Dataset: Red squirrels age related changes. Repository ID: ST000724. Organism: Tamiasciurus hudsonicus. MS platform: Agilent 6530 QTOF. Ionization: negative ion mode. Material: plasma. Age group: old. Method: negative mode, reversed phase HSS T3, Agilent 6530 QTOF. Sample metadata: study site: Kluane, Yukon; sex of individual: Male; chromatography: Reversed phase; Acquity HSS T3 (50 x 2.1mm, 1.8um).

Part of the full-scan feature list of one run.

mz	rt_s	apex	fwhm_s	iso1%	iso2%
247.154	591	1.8e3	6	-	-
203.129	591	2.6e3	5	-	-
239.091	591	1.8e3	6	-	-
535.183	592	8.6e3	5	28	11
603.175	592	2.5e3	8	-	-
145.086	594	2.5e3	6	-	-
259.119	594	3.3e3	8	19	-
477.177	595	5.3e3	5	26	-
102.956	595	1.7e3	77	-	-
525.234	598	6.2e3	6	32	-
197.022	599	2.1e3	60	-	-
184.134	601	3.7e3	5	-	-
207.051	601	2.4e3	77	-	-
527.250	602	5.7e3	4	31	11
545.187	602	2.6e3	4	28	-
185.081	603	2.0e3	5	-	-
471.094	604	3.8e3	12	30	-
281.082	606	5.1e3	6	15	-
140.986	606	3.2e3	440	-	-
325.178	606	2.4e3	5	-	-
513.271	606	8.0e3	5	32	-
335.207	606	3.1e3	5	17	-
533.167	607	1.1e4	5	27	7
203.128	607	1.8e3	5	-	-
249.080	608	6.7e3	11	15	10
501.104	608	6.3e3	22	34	8
591.205	608	1.7e3	8	-	-
521.203	609	3.8e3	5	31	-
180.973	609	2.2e3	86	-	-
583.272	610	2.4e3	5	31	-
189.113	611	5.8e3	5	11	-
403.196	611	1.8e3	5	22	-
349.150	612	2.5e3	7	-	-
359.137	613	1.8e3	6	-	-
187.097	614	2.6e3	11	-	-
231.033	616	4.5e3	10	-	-
218.122	616	2.7e3	5	14	-
306.138	616	1.9e3	6	-	-
629.188	618	2.1e3	6	-	-
213.075	618	2.0e3	6	-	-
303.101	619	3.8e3	8	32	-
529.265	621	2.6e3	10	30	19
628.800	622	1.7e3	4	88	-
589.196	622	5.4e3	6	34	-
543.244	623	2.0e3	6	38	-
441.083	623	5.3e3	10	30	-
583.274	623	3.5e3	5	32	-
186.113	624	2.9e3	5	-	-
243.124	624	2.9e3	4	17	-
203.128	626	3.1e3	5	15	-
541.229	626	2.1e3	6	30	-
705.299	627	8.5e3	5	37	13
695.269	627	6.7e3	5	36	45
349.150	627	1.7e3	5	-	-
180.973	627	1.7e3	45	-	-
706.299	627	2.9e3	6	38	-
423.203	629	2.2e3	6	32	-
413.173	629	3.4e3	5	28	-
245.139	630	2.9e3	9	20	-
343.140	630	1.7e3	7	-	-
377.070	631	5.9e3	14	25	-
261.134	633	2.6e3	5	-	-
262.073	633	1.9e3	6	-	-
262.076	635	2.1e3	18	-	-
459.222	635	2.0e3	5	-	-
271.117	638	2.1e3	4	-	-
186.113	638	3.4e3	5	15	-
236.993	638	3.2e3	6	-	-
339.203	638	2.0e3	8	29	-
201.113	639	2.1e3	6	-	-
545.260	639	1.8e3	6	32	-
247.022	639	5.4e3	6	12	-
381.059	639	1.8e3	5	-	-
135.045	640	2.4e3	6	-	-
350.104	640	2.7e3	6	-	-
523.219	641	4.0e3	6	33	-
271.152	641	2.2e3	5	-	-
495.129	642	4.6e3	5	34	-
628.241	642	2.0e3	5	40	-
541.134	642	5.9e3	5	28	12
531.106	642	4.1e3	6	30	33
947.297	642	2.3e3	4	49	-
361.150	643	2.4e3	5	-	-
525.234	645	1.2e4	5	32	-
187.098	646	3.0e3	6	-	-
579.211	646	1.7e3	8	40	-
255.822	646	2.7e3	107	-	-
587.182	646	2.5e3	6	30	-
403.180	647	4.8e3	11	-	-
471.096	648	3.6e3	10	29	-
207.836	648	2.6e3	71	-	-
205.839	649	2.6e3	72	-	-
336.148	649	1.8e3	8	-	-
511.253	649	1.8e3	5	35	28
487.305	650	2.0e3	7	37	-
189.112	650	2.2e3	7	-	-
294.095	650	1.9e3	5	-	-
589.197	651	1.2e4	6	30	27
501.104	651	3.8e3	12	32	-
257.819	651	2.6e3	107	-	-
